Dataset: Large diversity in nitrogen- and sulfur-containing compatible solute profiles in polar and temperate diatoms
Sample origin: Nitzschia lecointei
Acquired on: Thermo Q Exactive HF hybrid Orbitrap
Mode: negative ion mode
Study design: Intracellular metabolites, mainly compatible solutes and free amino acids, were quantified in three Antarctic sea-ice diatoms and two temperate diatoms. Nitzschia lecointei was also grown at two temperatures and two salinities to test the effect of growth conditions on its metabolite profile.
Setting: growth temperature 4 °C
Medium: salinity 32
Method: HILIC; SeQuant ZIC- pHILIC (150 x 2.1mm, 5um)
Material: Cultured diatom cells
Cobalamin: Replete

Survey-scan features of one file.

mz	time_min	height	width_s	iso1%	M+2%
93.008	9.22	1.8e5	6	-	-
108.019	9.22	1.6e5	3	-	-
110.035	9.22	1.6e5	7	-	-
116.024	9.22	1.1e5	4	-	-
87.044	9.22	7.5e4	7	-	-
173.046	9.22	7.4e4	18	-	-
172.028	9.22	7.1e4	19	-	-
80.024	9.22	5.7e4	21	-	-
184.062	9.22	5.5e4	16	-	-
215.945	9.22	5.0e4	9	-	-
108.901	9.24	8.0e4	28	-	-
133.040	9.24	5.3e4	16	-	-
60.967	9.25	2.3e5	8	-	-
61.017	9.25	9.0e4	12	-	-
155.101	9.25	5.5e4	6	-	-
177.859	9.25	3.9e4	6	-	-
346.872	9.27	4.7e4	19	-	-
61.010	9.27	3.9e4	10	-	-
61.001	9.30	3.0e5	11	-	-
172.007	9.30	5.0e4	22	-	-
250.049	9.30	4.7e4	15	-	-
301.983	9.30	3.1e4	10	-	-
91.021	9.32	3.7e4	7	-	-
84.019	9.33	4.8e4	9	-	-
87.044	9.33	4.5e4	13	-	-
108.936	9.33	4.4e4	11	-	-
158.072	9.33	3.5e4	11	-	-
137.940	9.35	3.9e4	9	-	-
146.055	9.35	3.7e4	6	-	-
148.863	9.36	1.1e5	24	-	-
127.076	9.36	5.2e4	19	-	-
138.859	9.36	3.6e4	7	-	-
61.036	9.38	6.6e4	14	-	-
60.979	9.38	5.1e4	11	-	-
195.044	9.38	3.1e4	10	-	-
66.009	9.39	1.2e5	11	-	-
182.012	9.39	1.1e5	17	-	-
108.039	9.39	3.8e4	5	-	-
116.034	9.39	3.7e4	8	-	-
115.014	9.39	3.4e4	14	-	-
100.039	9.39	3.1e4	5	-	-
173.104	9.39	3.1e4	6	-	-
92.024	9.41	3.0e5	10	-	-
65.013	9.41	2.5e5	9	-	-
136.051	9.41	1.8e5	11	-	-
188.093	9.41	1.3e5	30	-	-
108.019	9.41	9.8e4	6	-	-
210.078	9.41	6.3e4	16	-	-
161.083	9.41	6.2e4	18	-	-
190.073	9.41	5.8e4	12	-	-
138.019	9.41	5.4e4	27	-	-
156.056	9.41	5.1e4	7	-	-
160.051	9.41	4.8e4	10	-	-
165.077	9.41	4.4e4	8	-	-
119.024	9.41	4.0e4	16	-	-
113.035	9.41	3.9e4	6	-	-
99.925	9.41	3.7e4	15	-	-
96.056	9.41	3.1e4	9	-	-
203.067	9.41	2.6e4	5	-	-
171.138	9.41	2.6e4	7	-	-
266.905	9.42	3.9e4	6	-	-
123.019	9.42	3.9e4	10	-	-
312.909	9.42	3.1e4	6	-	-
146.866	9.44	3.4e5	23	-	-
142.972	9.44	2.3e5	21	-	-
195.976	9.44	1.8e5	20	-	-
282.085	9.44	7.5e4	11	-	-
529.155	9.44	7.0e4	16	-	-
200.094	9.44	4.2e4	9	-	-
303.980	9.44	3.0e4	5	-	-
187.097	9.45	4.2e5	15	10	-
144.869	9.45	3.3e5	33	-	-
105.018	9.45	2.3e5	19	-	-
193.979	9.45	1.4e5	26	-	-
61.027	9.45	6.0e4	5	-	-
268.902	9.45	5.6e4	11	-	-
325.044	9.45	4.6e4	6	-	-
68.995	9.45	4.5e4	9	-	-
258.921	9.45	4.4e4	11	-	-
177.859	9.45	4.0e4	7	-	-
74.939	9.47	2.6e5	37	-	-
318.062	9.47	6.1e4	13	-	-
123.948	9.47	5.9e4	24	-	-
93.044	9.47	3.1e4	10	-	-
149.045	9.48	1.9e5	17	-	-
61.017	9.48	1.8e5	6	-	-
287.070	9.48	1.3e5	13	-	-
323.047	9.48	1.1e5	12	-	-
216.099	9.48	3.6e4	7	-	-
99.969	9.48	3.5e4	9	-	-
89.969	9.50	1.4e5	22	-	-
197.973	9.50	8.8e4	15	-	-
357.016	9.50	4.3e4	6	-	-
155.016	9.52	3.7e5	6	-	-
87.971	9.52	2.0e5	18	-	-
112.985	9.52	1.4e5	48	-	-
106.922	9.52	5.2e4	14	-	-
140.975	9.53	1.9e5	25	-	-
96.921	9.53	1.7e5	40	-	-
60.869	9.53	1.5e5	7	-	-
144.969	9.53	8.0e4	21	-	-
154.511	9.55	9.5e4	11	-	-
155.017	9.56	6.3e5	6	-	-
154.052	9.56	1.1e5	12	-	-
189.994	9.56	1.0e5	12	-	-
179.034	9.56	6.7e4	15	-	-
114.919	9.56	5.6e4	27	-	-
184.007	9.58	4.0e5	87	-	-
110.925	9.58	2.9e5	54	-	-
207.979	9.58	2.1e5	18	-	-
128.900	9.58	8.5e4	53	-	-
195.008	9.58	7.4e4	10	-	-
245.115	9.58	6.0e4	13	-	-
134.883	9.59	2.7e5	26	-	-
60.869	9.59	1.5e5	4	-	-
216.043	9.59	8.6e4	12	-	-
148.952	9.59	7.2e4	27	-	-
181.070	9.59	6.9e4	14	-	-
115.058	9.59	6.3e4	16	-	-
242.104	9.59	5.5e4	13	-	-
155.014	9.61	1.6e5	12	-	-
126.903	9.61	1.2e5	53	-	-
89.013	9.61	9.3e4	6	-	-
209.976	9.62	2.4e5	15	-	-
112.922	9.62	2.4e5	39	-	-
133.886	9.62	1.9e5	26	-	-
173.046	9.62	8.8e4	6	-	-
81.952	9.62	8.6e4	7	-	-
185.082	9.62	7.7e4	9	-	-
82.960	9.62	4.6e4	9	-	-
180.066	9.64	6.9e5	17	-	-
168.009	9.64	2.1e5	19	-	-
249.938	9.64	1.9e5	11	-	-
111.019	9.64	1.3e5	7	-	-
226.969	9.64	9.7e4	12	-	-
211.001	9.64	9.5e4	11	-	-
154.947	9.64	9.4e4	8	-	-
145.051	9.65	7.5e5	7	6	-
131.035	9.65	4.9e5	7	-	-
92.024	9.65	4.6e5	7	-	-
134.035	9.65	3.2e5	7	-	-
136.051	9.65	3.2e5	7	-	-
157.051	9.65	3.1e5	7	-	-
148.051	9.65	3.1e5	7	-	-
107.043	9.65	2.9e5	7	-	-
171.067	9.65	2.9e5	8	-	-
65.997	9.65	2.6e5	27	-	-
133.051	9.65	2.6e5	8	-	-
224.972	9.65	2.3e5	14	-	-
82.029	9.65	2.2e5	6	-	-
224.959	9.65	2.2e5	12	-	-
226.956	9.65	1.2e5	11	-	-
288.910	9.65	1.2e5	9	-	-
116.024	9.65	1.0e5	11	-	-
202.073	9.65	9.6e4	8	-	-
65.013	9.67	5.6e5	8	-	-
159.067	9.67	3.4e5	7	-	-
344.021	9.67	3.1e5	13	-	-
168.012	9.67	3.1e5	14	-	-
286.912	9.67	3.0e5	9	-	-
211.964	9.67	2.4e5	10	-	-
247.941	9.67	2.3e5	10	-	-
262.933	9.67	2.2e5	6	-	-
193.013	9.67	2.2e5	8	-	-
60.956	9.67	1.6e5	7	-	-
90.009	9.67	1.4e5	11	-	-
177.077	9.67	1.3e5	8	-	-
170.012	9.67	1.3e5	16	-	-
312.909	9.67	1.0e5	8	-	-
162.842	9.67	1.0e5	20	-	-
108.936	9.67	7.1e4	10	-	-
102.055	9.67	5.8e4	25	-	-
152.871	9.67	5.8e4	6	-	-
60.869	9.68	3.3e5	5	-	-
210.932	9.68	3.0e5	12	-	-
155.910	9.68	2.4e5	9	-	-
136.862	9.68	2.4e5	36	-	-
232.925	9.68	2.4e5	9	-	-
157.908	9.68	2.0e5	9	-	-
260.936	9.68	1.8e5	9	-	-
114.030	9.68	1.6e5	7	-	-
99.008	9.68	1.3e5	16	-	-
198.954	9.68	1.2e5	19	-	-
228.953	9.68	9.3e4	6	-	-
209.934	9.68	9.1e4	9	-	-
443.806	9.68	8.5e4	12	-	-
258.921	9.68	7.6e4	6	-	-
154.868	9.68	5.9e4	13	-	-
335.034	9.70	4.7e5	13	-	-
163.024	9.70	3.6e5	17	-	-
103.003	9.70	1.4e5	17	-	-
172.957	9.70	1.3e5	22	-	-
213.973	9.70	1.3e5	13	-	-
330.920	9.70	1.2e5	6	-	-
164.839	9.70	1.1e5	15	-	-
443.823	9.70	9.0e4	14	-	-
201.077	9.70	8.3e4	11	-	-
60.982	9.71	5.7e5	9	-	-
331.026	9.71	1.6e5	10	-	-
147.029	9.71	1.4e5	14	-	-
477.065	9.71	9.7e4	6	-	-
211.977	9.73	3.1e5	14	-	-
239.004	9.73	1.9e5	9	-	-
92.959	9.73	1.7e5	8	-	-
215.033	9.73	1.2e5	12	-	-
379.985	9.73	6.4e4	6	-	-
132.867	9.74	6.9e5	13	-	-
85.028	9.74	4.1e5	15	-	-
87.008	9.74	2.8e5	27	-	-
179.056	9.74	1.6e5	21	-	-
117.018	9.74	1.4e5	34	-	-
128.034	9.74	1.4e5	18	-	-
490.060	9.74	1.3e5	9	-	-
84.008	9.74	1.1e5	11	-	-
167.836	9.76	4.6e5	7	-	-
170.833	9.76	3.6e5	8	-	-
135.894	9.76	2.9e5	9	-	-
172.830	9.76	2.8e5	6	-	-
60.979	9.76	2.3e5	9	-	-
203.093	9.76	1.8e5	19	-	-
114.019	9.76	1.5e5	27	-	-
125.035	9.76	1.4e5	17	-	-
279.053	9.76	6.9e4	4	-	-
169.833	9.78	5.6e5	8	-	-
171.831	9.78	3.0e5	6	-	-
168.836	9.78	2.5e5	13	-	-
101.060	9.78	1.6e5	66	-	-
174.828	9.78	9.2e4	5	-	-
214.080	9.79	1.8e5	23	-	-
61.010	9.81	1.5e5	8	-	-
157.012	9.81	1.4e5	23	-	-
199.170	9.81	9.2e4	7	-	-
60.869	9.82	5.3e5	6	-	-
227.497	9.82	2.1e5	34	-	-
96.008	9.82	1.3e5	32	-	-
171.139	9.82	8.5e4	19	-	-
357.016	9.84	3.0e5	11	-	-
222.971	9.84	1.3e5	14	-	-
60.869	9.85	7.2e5	10	-	-
206.993	9.85	2.9e5	12	-	-
76.990	9.85	1.4e5	17	-	-
131.035	9.88	7.2e5	10	-	-
105.045	9.88	6.6e5	13	-	-
157.051	9.88	5.9e5	8	-	-
90.009	9.88	4.2e5	8	-	-
122.035	9.88	2.3e5	9	-	-
160.051	9.88	2.2e5	7	-	-
138.066	9.88	1.9e5	18	-	-
173.046	9.88	1.8e5	9	-	-
133.059	9.88	1.5e5	11	-	-
187.108	9.88	1.4e5	15	-	-
161.083	9.88	1.3e5	7	-	-
61.017	9.90	4.7e5	10	-	-
117.928	9.90	9.6e4	6	-	-
188.995	9.92	4.0e5	15	-	-
255.233	9.92	3.7e5	103	-	-
198.078	9.92	2.4e5	32	-	-
146.072	9.92	2.2e5	13	-	-
149.046	9.92	2.1e5	11	-	-
177.078	9.92	1.8e5	12	-	-
121.040	9.92	1.7e5	12	-	-
225.089	9.92	1.5e5	8	-	-
346.872	9.92	1.4e5	19	-	-
161.045	9.92	1.1e5	15	-	-
204.089	9.92	1.0e5	6	-	-
339.904	9.92	9.1e4	6	-	-
121.051	9.93	7.6e5	7	-	-
95.975	9.93	6.6e5	15	-	-
118.040	9.93	6.6e5	6	-	-
130.040	9.93	6.4e5	10	-	-
166.054	9.93	6.4e5	78	18	-
116.928	9.93	5.8e5	16	-	-
171.067	9.93	5.6e5	12	-	-
133.051	9.93	5.1e5	7	-	-
134.035	9.93	4.9e5	10	-	-
163.062	9.93	4.7e5	8	-	-
136.051	9.93	4.1e5	9	-	-
123.055	9.93	4.0e5	10	-	-
159.067	9.93	3.9e5	11	-	-
186.078	9.93	3.7e5	8	-	-
150.067	9.93	3.2e5	8	-	-
122.035	9.93	3.1e5	8	-	-
144.056	9.93	2.8e5	17	-	-
213.089	9.93	2.0e5	8	-	-
214.081	9.93	2.0e5	8	-	-
124.051	9.93	1.9e5	19	-	-
201.078	9.93	1.7e5	17	-	-
87.044	9.93	1.4e5	23	-	-
165.078	9.93	1.2e5	10	-	-
185.083	9.93	1.1e5	9	-	-
61.115	9.95	7.6e5	16	-	-
194.906	9.95	1.6e5	9	-	-
246.986	9.95	1.2e5	7	-	-
154.947	9.95	1.1e5	8	-	-
143.107	9.96	1.5e5	54	-	-
132.983	9.96	1.3e5	11	-	-
96.056	9.98	1.5e5	12	-	-
164.082	9.98	1.1e5	11	-	-
140.965	9.99	1.1e5	8	-	-
116.933	9.99	9.4e4	18	-	-
172.957	10.01	2.1e5	9	-	-
61.008	10.01	1.4e5	7	-	-
125.899	10.01	1.1e5	22	-	-
173.082	10.03	3.1e5	14	-	-
73.028	10.03	1.6e5	41	-	-
61.002	10.04	6.4e5	8	-	-
146.024	10.06	1.1e5	23	-	-
282.990	10.06	9.8e4	5	-	-
267.025	10.07	3.5e5	9	-	-
267.013	10.07	2.0e5	11	-	-
491.094	10.09	2.7e5	6	-	-
61.027	10.09	2.4e5	21	-	-
60.973	10.09	1.5e5	41	-	-
283.638	10.09	8.6e4	11	-	-
215.074	10.10	3.1e5	7	-	-
207.051	10.10	2.1e5	11	-	-
61.009	10.10	1.4e5	15	-	-
164.035	10.10	1.3e5	20	-	-
82.029	10.12	5.1e5	4	-	-
152.995	10.12	4.2e5	11	-	-
179.056	10.12	2.3e5	22	-	-
339.046	10.12	1.6e5	6	-	-
165.078	10.12	1.2e5	13	-	-
339.034	10.12	1.2e5	8	-	-
78.958	10.15	2.1e5	11	-	-
171.006	10.15	1.6e5	11	-	-
130.040	10.16	4.8e5	6	-	-
60.980	10.16	2.9e5	22	-	-
123.901	10.16	2.3e5	66	-	-
119.024	10.16	1.1e5	14	-	-
163.024	10.16	1.1e5	9	-	-
92.024	10.17	6.8e5	6	-	-
68.013	10.17	6.1e5	9	-	-
105.045	10.17	5.9e5	4	-	-
136.051	10.17	5.2e5	7	-	-
148.051	10.17	5.1e5	8	-	-
159.067	10.17	4.0e5	5	-	-
150.066	10.17	3.8e5	11	-	-
118.040	10.17	3.8e5	6	-	-
147.067	10.17	3.6e5	6	-	-
138.066	10.17	3.5e5	8	-	-
124.051	10.17	3.4e5	10	-	-
107.024	10.17	3.4e5	3	-	-
95.024	10.17	3.0e5	19	-	-
93.008	10.17	2.5e5	5	-	-
189.077	10.17	2.5e5	23	-	-
99.019	10.17	2.3e5	22	-	-
149.046	10.17	2.3e5	5	-	-
121.040	10.17	2.1e5	15	-	-
90.009	10.17	1.8e5	11	-	-
190.073	10.17	1.7e5	10	-	-
60.869	10.19	6.1e5	9	-	-
80.916	10.22	1.3e5	5	-	-
101.023	10.23	2.6e5	62	-	-
144.981	10.23	2.0e5	16	-	-
100.003	10.23	8.7e4	11	-	-
321.177	10.25	6.3e5	15	-	-
463.115	10.25	2.1e5	8	-	-
227.499	10.25	1.9e5	18	-	-
198.992	10.25	1.2e5	15	-	-
160.051	10.25	1.0e5	4	-	-
195.033	10.26	2.1e5	7	-	-
110.993	10.26	1.3e5	15	-	-
183.014	10.28	3.3e5	12	-	-
169.098	10.28	1.5e5	18	-	-
131.045	10.28	1.3e5	16	-	-
597.155	10.28	1.2e5	9	-	-
162.067	10.29	1.8e5	8	-	-
126.002	10.29	1.5e5	11	-	-
149.046	10.29	1.4e5	8	-	-
100.039	10.29	9.6e4	6	-	-
301.806	10.29	7.3e4	10	-	-
129.003	10.31	3.2e5	14	-	-
112.998	10.31	1.6e5	117	-	-
253.003	10.31	1.4e5	8	-	-
79.956	10.32	1.1e5	18	-	-
237.026	10.34	3.6e5	17	-	-
135.944	10.34	1.1e5	34	-	-
116.024	10.34	8.1e4	7	-	-
61.115	10.35	6.9e5	22	-	-
118.050	10.35	5.5e5	3	-	-
61.017	10.35	4.6e5	15	-	-
287.185	10.35	1.3e5	10	-	-
87.044	10.35	1.1e5	26	-	-
130.027	10.36	1.1e5	8	-	-
284.268	10.36	8.8e4	7	-	-
133.040	10.36	8.2e4	7	-	-
61.016	10.38	5.3e5	6	-	-
91.021	10.38	1.4e5	111	-	-
76.990	10.38	1.3e5	9	-	-
60.869	10.42	6.7e5	11	-	-
325.115	10.42	4.4e5	11	18	-
74.024	10.42	2.7e5	17	-	-
302.147	10.42	2.6e5	15	-	-
115.039	10.42	1.5e5	60	-	-
61.115	10.44	7.4e5	26	-	-
61.027	10.44	3.0e5	37	-	-
166.043	10.44	1.6e5	14	-	-
202.073	10.44	1.1e5	8	-	-
161.082	10.44	7.3e4	8	-	-
